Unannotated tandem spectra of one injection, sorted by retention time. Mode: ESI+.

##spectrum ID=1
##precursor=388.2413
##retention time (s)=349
       质荷比       相对强度
   175.042       1000
   118.076        947
   216.982        807
   235.094        772
   190.901        702
   220.902        702
   158.923        684
   357.228        666
   194.007        631
   253.926        614
   293.141        544
   318.907        544
   314.903        509
   297.214        456
   239.870        438
   283.262        421
   303.093        386
   241.046        351
   254.856        351
   143.097        210

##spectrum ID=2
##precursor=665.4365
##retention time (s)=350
       质荷比       相对强度
   665.446       1000
   289.144         42
   331.878         40
   405.176         38
   640.983         37
   334.122         33
   411.151         33
   534.786         31
   615.843         31
   152.927         31
   449.459         31
   452.164         31
   256.106         30
   357.148         30
   344.231         29
   563.174         29
   244.970         28
   494.838         27
   481.247         26
   655.743         25
   503.236         24
   537.450         24

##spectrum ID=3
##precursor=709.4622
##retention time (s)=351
       质荷比       相对强度
   709.465       1000
   707.458        188
   604.433        163
   217.088        156
   218.107        141
   414.856        134
   662.456        134
   700.751        134
   161.015        128
   364.810        125
   441.164        121
   485.058        118
   240.172        115
   382.779        112
   337.939        109
   622.426        105
   405.168        102
   533.770         93
   371.175         83
   707.500         80
   263.174         77
   463.761         77

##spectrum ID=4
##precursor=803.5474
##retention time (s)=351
       质荷比       相对强度
   537.394       1000
   538.395        552
   539.404        314
   483.862        127
   300.817        122
   129.982        109
   343.895        102
   537.302         97
   801.513         97
   321.147         95
   735.458         92
   255.104         90
   229.040         88
   437.202         88
   491.947         88
   537.870         83
   643.217         83
   289.151         81
   540.375         81
   793.005         81
   144.929         79
   361.253         79

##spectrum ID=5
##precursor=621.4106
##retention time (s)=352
       质荷比       相对强度
   417.418       1000
   381.884        778
   336.751        714
   322.868        699
   392.860        699
   273.026        682
   400.917        651
   427.235        635
   398.220        619
   409.168        619
   580.378        619
   135.844        603
   236.161        603
   495.091        603
   359.138        587
   445.418        587
   364.814        571
   405.806        556
   537.377        540
   549.719        540
   242.946        524
   317.172        492

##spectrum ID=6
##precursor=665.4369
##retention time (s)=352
       质荷比       相对强度
   135.089       1000
   493.568        881
   155.053        796
   237.159        695
   334.858        695
   621.795        661
   580.340        627
   537.423        610
   436.071        593
   497.343        593
   357.161        559
   383.134        542
   416.248        542
   554.011        542
   368.782        525
   384.854        525
   545.779        525
   547.193        525
   384.924        508
   442.788        474
   320.879        441
   296.062        424

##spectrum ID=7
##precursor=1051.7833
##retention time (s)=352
       质荷比       相对强度
   537.400       1000
   538.402        301
   539.401        205
   369.199         90
   434.145         62
   585.997         61
   416.276         59
   429.170         59
   462.062         59
   597.067         58
   601.901         58
   598.742         56
   824.925         53
   542.404         52
   343.125         50
   767.936         50
   882.754         50
   612.785         49
   284.899         47
   537.038         47
   421.715         46
   339.228         44

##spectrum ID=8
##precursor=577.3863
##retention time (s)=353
       质荷比       相对强度
   577.393       1000
   537.898        154
   330.169        136
   517.272        129
   485.782        118
   172.077        111
   371.962        103
   143.019        100
   178.054        100
   369.862        100
   218.928         90
   333.145         90
   575.364         87
   343.128         85
   559.779         85
   541.713         82
   372.165         80
   550.088         80
   425.849         77
   471.241         77
   419.250         75
   476.479         75

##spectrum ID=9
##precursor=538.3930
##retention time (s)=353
       质荷比       相对强度
   513.621       1000
   133.988        979
   453.235        938
   536.373        916
   308.030        895
   496.682        895
   535.363        812
   294.916        771
   435.319        771
   369.302        729
   371.156        729
   276.976        708
   306.979        687
   322.043        687
   281.059        667
   369.199        646
   529.919        646
   324.924        625
   388.831        625
   392.821        625
   444.973        604
   532.800        542

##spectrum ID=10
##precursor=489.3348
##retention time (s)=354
       质荷比       相对强度
   489.340       1000
   283.798         60
   454.948         59
   309.155         54
   313.710         54
   435.484         51
   290.910         50
   336.140         46
   272.956         44
   222.903         41
   261.945         41
   385.154         41
   365.152         40
   370.362         39
   394.000         39
   401.159         38
   423.314         37
   291.025         36
   360.005         36
   371.163         33
   381.149         33
   353.184         31

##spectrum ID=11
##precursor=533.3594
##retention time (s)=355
       质荷比       相对强度
   245.079       1000
   499.808        932
   367.174        881
   513.873        864
   156.912        814
   271.085        780
   360.134        746
   388.124        695
    96.935        678
   222.900        678
   300.993        644
   477.204        644
   224.913        610
   452.853        593
   182.904        576
   476.074        576
   369.214        559
   259.102        542
   133.081        525
   212.897        508
   343.135        508
   468.130        508

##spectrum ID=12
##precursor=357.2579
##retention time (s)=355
       质荷比       相对强度
   357.259       1000
   264.024        105
   300.672        103
   354.880         89
   353.087         69
   111.080         64
   354.389         62
   354.674         60
   155.063         39
   171.112         11
   335.178         11

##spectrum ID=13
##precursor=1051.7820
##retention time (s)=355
       质荷比       相对强度
   537.396       1000
   538.398        383
   539.391        123
   363.784         67
   323.143         62
   520.890         62
   537.874         60
   129.053         56
   367.216         56
   488.861         56
   537.994         56
   470.994         53
   533.034         51
   537.602         51
   537.533         50
   536.891         43
   541.416         43
   729.323         43
   214.961         42
   185.793         41
   485.829         41
   632.955         41

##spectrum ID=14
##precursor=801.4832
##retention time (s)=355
       质荷比       相对强度
   537.398       1000
   267.160        342
   639.089        335
   407.848        322
   479.271        322
   231.119        315
   480.889        315
   652.049        315
   219.773        309
   503.794        309
   378.925        289
   539.408        289
   612.247        289
   260.116        275
   414.110        269
   519.319        269
   420.375        235
   470.877        208
   258.878        201
   149.094        195
   288.160        195
   538.403        195

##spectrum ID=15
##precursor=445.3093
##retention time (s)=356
       质荷比       相对强度
   445.314       1000
   299.121        221
   256.111        213
   366.149        196
   119.090        179
   257.107        179
   243.947        167
   364.119        162
   383.164        162
   401.164        154
    98.971        150
   202.014        150
   297.948        142
   325.358        142
   158.933        137
   233.887        133
   273.035        133
   379.150        133
   427.222        133
   129.071        129
   269.207        129
   323.047        125

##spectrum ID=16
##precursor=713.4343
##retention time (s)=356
       质荷比       相对强度
   479.261       1000
   371.167        679
   605.544        654
   347.952        630
   217.094        593
   274.141        593
   301.169        581
   698.271        568
   703.657        568
   295.973        555
   629.371        555
   380.194        543
   603.073        543
   187.092        531
   281.897        531
   465.104        518
   276.119        506
   331.190        506
   566.139        506
   414.844        494
   521.113        494
   345.776        482

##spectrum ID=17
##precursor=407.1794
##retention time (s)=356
       质荷比       相对强度
   189.046       1000
   149.123        918
   316.070        853
   223.927        819
   164.088        803
   219.865        770
   325.215        770
   404.299        688
   145.015        606
   279.050        606
   216.979        557
   234.119        557
   329.009        475
   341.250        475
   274.906        443
   262.745        393
   269.273         82

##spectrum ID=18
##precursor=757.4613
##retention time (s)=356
       质荷比       相对强度
   757.465       1000
   321.853        198
   370.879        191
   693.976        187
   337.141        183
   752.394        183
   401.227        169
   241.005        157
   556.351        157
   677.615        157
   216.921        150
   312.179        150
   402.863        142
   407.188        142
   404.851        139
   357.138        131
   656.887        131
   278.219        127
   380.858        124
   505.127        124
   357.277        120
   685.346        120

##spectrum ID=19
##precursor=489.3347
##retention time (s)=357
       质荷比       相对强度
   489.335       1000
   401.177        645
   365.129        544
   420.139        522
   142.895        467
   169.895        444
   316.017        444
   407.181        444
   437.202        444
   325.064        433
   486.475        433
   284.889        422
   186.026        411
   233.103        378
   383.145        311
   165.921        300
   383.184        300
   420.171        300
   439.197        300
   419.174        267
   140.012        233
   394.289        200

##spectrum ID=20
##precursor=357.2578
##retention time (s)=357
       质荷比       相对强度
   357.261       1000
   255.104        308
   234.040        278
   156.009        273
   174.153        263
   211.127        172
   180.963        167
   182.866        162
   253.000        157
   197.952        141
   126.952        136
   176.922        136
   340.181         96

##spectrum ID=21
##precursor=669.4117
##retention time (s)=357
       质荷比       相对强度
   669.418       1000
   199.092         96
   213.108         63
   608.643         60
   439.139         57
   557.299         57
   243.123         55
   201.075         54
   205.131         54
   183.096         52
   312.935         52
   667.175         52
   287.140         51
   299.892         50
   395.218         50
   537.745         48
   313.256         47
   326.914         47
   443.751         47
   537.396         47
   667.442         47
   142.066         46

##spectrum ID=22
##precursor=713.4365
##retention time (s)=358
       质荷比       相对强度
   713.441       1000
   141.066        331
   112.053        325
   158.798        318
   655.388        293
   692.812        293
   184.109        280
   186.083        261
   216.098        255
   245.086        255
   607.362        255
   469.777        229
   213.112        223
   464.207        223
   465.177        223
   371.167        217
   503.294        210
   635.401        210
   199.085        204
   247.084        204
   290.275        204
   316.282        204

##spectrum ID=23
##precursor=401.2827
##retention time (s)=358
       质荷比       相对强度
   283.256       1000
   284.277        679
   159.969        615
   172.960        590
   285.268        487
   283.280        436
   100.981        397
   234.945        359
   133.070        333
   205.106        192

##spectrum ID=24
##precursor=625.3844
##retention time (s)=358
       质荷比       相对强度
   625.392       1000
   348.175         71
   622.424         69
   199.094         64
   376.242         62
   271.162         56
   183.133         54
   605.823         51
   216.921         48
   474.144         48
   171.065         47
   155.059         45
   287.158         45
   375.208         45
   621.447         45
   621.586         45
   277.698         44
   442.670         44
   385.802         43
   111.038         42
   214.119         42
   213.115         41

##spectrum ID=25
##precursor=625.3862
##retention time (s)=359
       质荷比       相对强度
   625.391       1000
   240.968         99
   361.211         93
   186.089         85
   271.150         82
   622.412         81
   185.078         73
   287.142         72
   371.169         69
   607.166         67
   121.064         66
   200.092         64
   475.657         63
   156.071         61
   378.407         61
   230.101         60
   375.199         60
   270.970         58
   570.785         58
   244.130         55
   584.763         55
   623.622         55

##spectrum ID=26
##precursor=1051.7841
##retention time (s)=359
       质荷比       相对强度
   537.396       1000
   538.399        350
   539.396        102
   526.771         64
   460.445         62
   269.273         60
   563.056         58
   158.974         51
   334.348         47
   514.162         47
   540.405         46
   129.049         44
   975.824         44
   495.732         43
   533.232         43
   536.223         43
   802.832         43
   346.050         42
   884.758         42
   962.608         42
   525.580         40
   409.949         39

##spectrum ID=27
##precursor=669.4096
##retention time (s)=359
       质荷比       相对强度
   669.418       1000
   317.866        187
   171.078        176
   482.344        176
   354.232        173
   559.924        173
   305.846        166
   425.028        162
   558.291        162
   537.390        151
   183.106        144
   372.180        144
   571.075        140
   220.092        137
   226.951        137
   345.181        133
   165.086        126
   311.297        126
   494.297        122
   287.157        119
   519.333        119
   132.983        115

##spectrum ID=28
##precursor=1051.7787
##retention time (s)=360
       质荷比       相对强度
   537.393       1000
   538.399        495
   539.404        200
   234.945         62
   865.383         59
   467.868         56
   529.149         55
   825.799         55
   811.715         53
   107.021         51
   540.408         48
   797.197         48
   128.062         47
   538.567         47
   107.972         46
   129.051         46
   357.198         46
   345.059         45
   436.018         44
   395.800         43
   506.147         43
   843.688         43

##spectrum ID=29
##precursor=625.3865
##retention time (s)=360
       质荷比       相对强度
   625.389       1000
   128.954        339
   230.004        316
   622.407        263
   357.134        228
   191.126        222
   261.269        222
   288.163        222
   607.397        222
   287.157        211
   288.931        211
   365.122        211
   511.269        211
   623.418        211
   421.204        205
   621.070        193
   528.641        187
   158.966        181
   350.291        181
   464.494        181
   243.940        175
   279.895        175

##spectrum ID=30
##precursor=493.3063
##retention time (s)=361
       质荷比       相对强度
   357.143       1000
   381.189        849
   309.138        580
   112.051        549
   463.435        549
   155.837        538
   384.174        538
   461.274        538
   369.145        505
   134.976        495
   243.111        473
   365.133        473
   363.166        462
   111.040        451
   383.199        451
   171.060        441
   217.062        430
   162.917        419
   420.179        419
   436.428        419
   464.726        419
   226.996        409

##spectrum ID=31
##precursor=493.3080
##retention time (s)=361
       质荷比       相对强度
   200.100       1000
   236.895        881
   142.056        865
   128.038        806
   302.836        806
   407.129        731
   425.741        731
   447.393        716
   146.161        686
   190.019        671
   233.064        671
   382.190        671
   280.191        656
   277.094        642
   305.161        642
   405.187        642
   168.151        627
   111.044        597
   365.140        582
   383.165        582
   466.344        582
   120.961        567

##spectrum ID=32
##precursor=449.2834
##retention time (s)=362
       质荷比       相对强度
   449.285       1000
   171.054        102
   259.001        100
   173.062         99
   359.145         99
   186.083         95
   197.166         95
   419.282         89
   370.258         86
   282.000         84
   419.759         84
   199.093         82
   320.682         82
   143.161         80
   444.342         80
   250.187         78
   296.123         78
   327.764         78
   447.309         78
   220.098         76
   254.995         76
   365.140         76

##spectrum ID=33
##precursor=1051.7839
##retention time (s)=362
       质荷比       相对强度
   537.394       1000
   538.402        249
   539.401        110
   489.873         44
   540.393         43
   375.173         42
   193.082         41
   575.057         41
   121.075         40
   271.085         40
   301.141         40
   158.973         39
   295.110         39
   470.825         38
   537.601         38
   585.085         38
  1049.455         38
   530.527         37
   197.826         36
   530.871         36
   538.471         36
   216.956         35

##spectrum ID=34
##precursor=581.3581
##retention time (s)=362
       质荷比       相对强度
   581.363       1000
   413.183        281
   348.215        254
   579.404        238
   273.153        228
   552.194        228
   554.614        206
   267.160        201
   552.114        190
   366.842        185
   543.102        185
   171.938        180
   509.263        180
   183.100        169
   394.348        164
   329.030        122
   396.199        122
   383.834         90
   549.186         48
   382.307         37

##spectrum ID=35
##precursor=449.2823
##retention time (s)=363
       质荷比       相对强度
   369.121       1000
   349.070        797
   223.028        740
   428.209        725
   139.071        681
   365.146        681
   105.068        666
   130.066        652
   208.009        652
   239.885        652
   277.005        652
   421.163        652
   127.037        638
   394.328        638
   236.990        623
   207.011        609
   229.018        594
   289.015        594
   329.001        594
   402.171        580
   407.157        580
   270.908        565

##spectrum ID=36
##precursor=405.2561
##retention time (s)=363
       质荷比       相对强度
   405.254       1000
   358.361        327
   242.924        296
   247.024        296
   206.965        290
   318.913        271
   283.258        235
   333.180        216
   129.963        204
   171.062        204
   325.218        204
   142.058        179
   161.915         62
   265.903         62
   284.258         62

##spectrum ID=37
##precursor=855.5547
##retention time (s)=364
       质荷比       相对强度
   537.403       1000
   300.092        887
   343.208        887
   209.254        855
   338.106        742
   531.077        726
   507.159        694
   337.115        677
   626.796        677
   371.171        661
   325.972        645
   439.146        645
   640.009        645
   853.601        613
   380.461        597
   388.151        581
   207.065        564
   659.786        548
   499.092        532
   394.913        516
   269.125        500
   357.148        500

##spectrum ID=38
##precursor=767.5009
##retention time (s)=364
       质荷比       相对强度
   767.512       1000
   537.388         85
   765.491         71
   455.848         66
   151.924         61
   765.423         56
   250.175         54
   523.059         53
   112.970         52
   299.944         52
   541.517         52
   573.169         52
   533.392         51
   435.950         49
   708.786         49
   501.064         47
   396.854         46
   372.176         45
   371.153         43
   383.784         43
   398.795         43
   621.977         43

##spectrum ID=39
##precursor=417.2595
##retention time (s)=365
       质荷比       相对强度
   311.922       1000
   146.980        959
   403.191        939
   160.853        898
   284.267        837
   328.175        837
   297.275        775
   335.145        755
   271.173        694
   184.977        673
   415.302        633
   298.274        592
   408.982        531
   415.139        531
   230.179        490
   358.255        306
   300.306        286
   411.433        286
   397.695        204
   175.061        102

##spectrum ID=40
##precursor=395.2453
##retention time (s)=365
       质荷比       相对强度
   117.087       1000
   109.102        793
   216.979        776
   150.026        759
   392.760        759
   233.069        741
   243.844        724
   393.218        707
   160.937        655
   131.972        604
   377.215        604
   282.047        552
   367.045        500
   133.086        466
   194.023        379
   357.152        345
   381.160        276
   366.210        207

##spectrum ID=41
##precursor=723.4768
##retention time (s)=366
       质荷比       相对强度
   723.483       1000
   537.389         72
   637.449         70
   217.085         62
   712.612         62
   371.171         57
   372.170         57
   701.008         53
   480.793         52
   467.114         51
   232.975         50
   292.912         49
   141.154         47
   365.137         47
   173.083         46
   266.010         46
   556.885         46
   560.937         46
   340.163         45
   576.089         45
   375.196         43
   299.937         42

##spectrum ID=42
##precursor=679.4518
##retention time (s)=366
       质荷比       相对强度
   679.459       1000
   537.396         34
   310.069         27
   371.162         27
   497.541         27
   538.423         26
   631.764         25
   582.565         24
   669.634         24
   668.826         22
   347.874         22
   398.143         22
   437.239         22
   631.399         22
   382.852         21
   437.164         21
   141.123         19
   362.165         19
   365.133         19
   621.049         19
   594.220         19
   672.826         19

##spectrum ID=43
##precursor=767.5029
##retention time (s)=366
       质荷比       相对强度
   767.500       1000
   421.238        317
   367.766        305
   355.169        293
   422.242        293
   251.171        270
   522.172        263
   572.397        263
   374.183        258
   540.235        251
   365.137        245
   662.438        240
   308.214        234
   372.149        234
   538.068        234
   417.210        228
   371.285        216
   562.857        216
   366.820        204
   371.170        204
   538.391        204
   526.784        198

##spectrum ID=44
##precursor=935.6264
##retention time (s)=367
       质荷比       相对强度
   421.233       1000
   422.230        470
   321.146        398
   419.188        306
   420.192        224
   555.384        194
   420.313        178
   419.241        171
   423.238        158
   308.022        155
   432.135        151
   221.049        141
   226.954        141
   234.996        141
   371.164        141
   650.942        141
   554.362        138
   146.987        135
   217.094        135
   141.092        125
   384.197        125
   537.395        125

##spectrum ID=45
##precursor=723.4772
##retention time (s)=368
       质荷比       相对强度
   357.152       1000
   372.160        987
   663.739        750
   455.156        695
   366.138        625
   636.420        625
   720.363        625
   373.165        569
   392.342        556
   285.786        542
   385.161        514
   308.882        486
   334.013        486
   401.159        486
   371.166        472
   720.780        472
   412.107        458
   508.060        431
   686.273        431
   162.978        417
   217.085        417
   422.229        417

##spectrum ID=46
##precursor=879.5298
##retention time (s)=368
       质荷比       相对强度
   365.136       1000
   537.393        313
   366.141        214
   538.405        174
   433.936        159
   289.069        156
   536.361        154
   181.866        142
   620.300        142
   364.319        139
   451.812        139
   358.156        136
   223.096        130
   593.298        130
   697.434        128
   465.876        125
   645.024        125
   149.128        122
   363.142        119
   537.445        119
   330.204        116
   371.162        116

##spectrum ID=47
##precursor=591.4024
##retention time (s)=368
       质荷比       相对强度
   591.408       1000
   489.310         24
   543.534         24
   392.855         22
   371.174         20
    95.086         20
   494.028         20
   233.081         19
   162.945         19
   238.989         19
   522.249         19
   403.167         19
   460.223         19
   245.978         18
   526.685         18
   360.788         17
   583.325         17
   224.932         17
   249.992         17
   433.083         17
   523.874         17
   295.911         16

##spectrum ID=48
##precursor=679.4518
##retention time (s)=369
       质荷比       相对强度
   679.458       1000
   354.176        311
   371.176        268
   357.145        258
   544.960        254
   425.028        230
   349.193        225
   343.227        191
   529.451        191
   537.408        191
   562.631        191
   379.255        187
   677.427        182
   449.898        177
   598.780        177
   506.160        163
   567.053        163
   315.232        158
   350.850        158
   538.401        158
   634.429        158
   365.137        148

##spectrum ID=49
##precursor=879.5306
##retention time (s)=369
       质荷比       相对强度
   365.139       1000
   537.401        284
   366.139        187
   538.393        180
   371.159        137
   266.969        132
   361.283        130
   510.113        121
   369.209        111
   357.145        109
   302.106        104
   383.846        104
   426.724        104
   367.144         99
   385.185         99
   421.224         99
   523.064         99
   233.145         95
   329.709         95
   349.740         95
   877.527         95
   299.682         90

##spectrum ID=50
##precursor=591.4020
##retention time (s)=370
       质荷比       相对强度
   591.408       1000
   587.336         53
   567.077         49
   424.269         47
   243.099         46
   372.165         44
   495.719         44
   365.902         43
   371.140         43
   434.804         43
   581.826         41
   277.108         40
   589.209         40
   257.136         39
   575.483         39
   392.370         38
   587.964         37
   326.073         35
   483.183         35
   491.201         35
   569.720         35
   256.103         34

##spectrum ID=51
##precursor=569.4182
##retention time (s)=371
       质荷比       相对强度
   115.970       1000
   190.098        926
   295.155        870
   129.064        796
   297.928        722
   302.165        722
   135.003        667
   183.023        667
   285.978        648
   318.850        648
   372.180        630
   315.949        592
   283.265        574
   459.105        574
   287.137        537
   566.367        500
   167.906        481
   226.948        481
   435.128        481
   503.134        481
   329.247        370

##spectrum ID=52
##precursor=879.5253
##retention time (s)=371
       质荷比       相对强度
   365.139       1000
   538.401        425
   366.143        403
   428.803        298
   636.149        265
   405.144        249
   565.140        249
   664.089        249
   365.244        243
   537.383        243
   128.951        232
   369.199        221
   447.507        221
   228.838        215
   367.148        215
   271.902        199
   576.233        193
   197.972        188
   425.282        188
   502.130        188
   601.071        188
   660.764        182

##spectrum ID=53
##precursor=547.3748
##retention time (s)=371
       质荷比       相对强度
   547.383       1000
   403.887         68
   405.388         68
   447.023         66
   545.829         63
   377.177         59
   364.787         57
   244.124         53
   269.060         53
   277.741         53
   214.961         51
   386.933         51
   440.082         51
   163.001         50
   459.314         50
   256.979         49
   144.931         46
   476.400         46
   545.327         46
   285.050         45
   291.239         45
   495.763         45

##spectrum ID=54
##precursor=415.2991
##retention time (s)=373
       质荷比       相对强度
   415.304       1000
   350.083         64
   363.185         58
   159.079         48
   371.044         47
   244.058         45
   304.890         45
   346.977         41
   311.202         40
   175.896         39
   152.194         38
   243.055         38
   310.311         38
   266.254         37
   311.295         37
   408.126         37
   259.785         36
   281.729         36
   142.099         35
   283.272         34
   403.783         34
   355.222         32

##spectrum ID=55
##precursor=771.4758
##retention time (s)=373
       质荷比       相对强度
   771.484       1000
   537.394        151
   253.254        136
   373.190        136
   538.373        122
   689.160        117
   695.376        112
   200.103         99
   158.051         97
   700.993         97
   169.084         94
   226.957         94
   237.263         94
   476.808         94
   504.880         92
   495.333         89
   418.879         87
   461.039         87
   685.357         87
   753.257         84
   271.151         82
   391.220         82

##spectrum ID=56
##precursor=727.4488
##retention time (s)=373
       质荷比       相对强度
   727.458       1000
   371.168        115
   641.376        112
   132.085        101
   128.956         96
   130.163         96
   113.063         94
   662.956         89
   642.357         88
   563.193         75
   375.205         73
   698.823         73
   725.415         73
   473.130         70
   258.145         68
   293.229         68
   605.392         68
   273.140         67
   647.357         63
   419.164         62
   627.120         62
   724.542         62

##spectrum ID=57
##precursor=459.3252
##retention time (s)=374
       质荷比       相对强度
   459.329       1000
   254.996        174
   303.734        127
   403.271        122
   235.064        101
   277.092         99
   400.267         94
   457.056         92
   223.123         89
   327.278         87
   196.128         85
   373.156         85
   304.043         82
   399.177         80
   440.316         80
   228.991         78
   372.165         66
   239.094         28

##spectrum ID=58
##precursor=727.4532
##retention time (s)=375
       质荷比       相对强度
   171.067       1000
   402.173       1000
   354.828        881
   155.066        830
   490.755        830
   536.952        830
   271.157        813
   280.942        797
   311.979        797
   260.116        780
   334.173        780
   381.145        780
   282.288        763
   492.944        746
   388.105        728
   455.122        728
   201.115        711
   461.073        711
   503.741        711
   347.167        695
   675.348        695
   714.000        678

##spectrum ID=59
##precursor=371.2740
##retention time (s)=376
       质荷比       相对强度
   371.275       1000
   282.277        118
   107.054        115
   325.326        115
   268.271        100
   151.074         95
   217.044         95
   283.262         95
   369.443         92
   206.911         90
   315.204         82
   182.910         74
   252.978         74
   282.706         61
   237.232         59
   339.290         59
   328.233         46
   145.865         36
   244.304         26
   193.005         13

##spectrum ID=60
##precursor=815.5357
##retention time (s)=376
       质荷比       相对强度
   537.397       1000
   538.399        366
   539.398        114
   301.139         83
   369.212         29
   540.400         26

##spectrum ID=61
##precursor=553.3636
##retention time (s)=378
       质荷比       相对强度
   551.357       1000
   553.362        275
   171.065        121
   465.245        121
   436.195        117
   459.293        111
   454.956        104
   479.274        102
   117.959        100
   131.890        100
   101.097         93
   232.092         93
   199.089         91
   279.141         89
   283.221         87
   102.052         85
   351.917         85
   267.177         82
   118.960         80
   313.192         80
   217.071         78
   475.214         76

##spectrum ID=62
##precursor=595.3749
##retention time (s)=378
       质荷比       相对强度
   595.382       1000
   509.270        139
   155.071         83
   331.180         83
   111.043         78
   171.061         78
   243.116         72
   259.111         55
   370.779         47
   246.104         45
   262.117         45
   216.997         44
   200.100         43
   326.202         43
   112.058         42
   468.332         42
   261.105         40
   111.978         39
   469.236         39
   157.069         38
   357.134         38
   199.099         37

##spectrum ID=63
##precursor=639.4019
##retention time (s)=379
       质荷比       相对强度
   639.408       1000
   184.101        139
   171.067        122
   287.157        117
   570.418        117
   303.134        107
   423.658        107
   259.115        105
   122.093         98
   246.112         98
   253.010         95
   454.850         95
   316.193         93
   337.174         93
   214.127         90
   332.164         90
   533.723         88
   567.309         85
   154.103         83
   156.081         83
   284.260         81
   522.349         81

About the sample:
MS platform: maXis
Sample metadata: method: Bruker maXis qTOF, positive ESI, C18 reversed phase LC-MS/MS; run type: standard; material: natural product library compound MLS001049144
Study: NIH Natural Products Library
MassIVE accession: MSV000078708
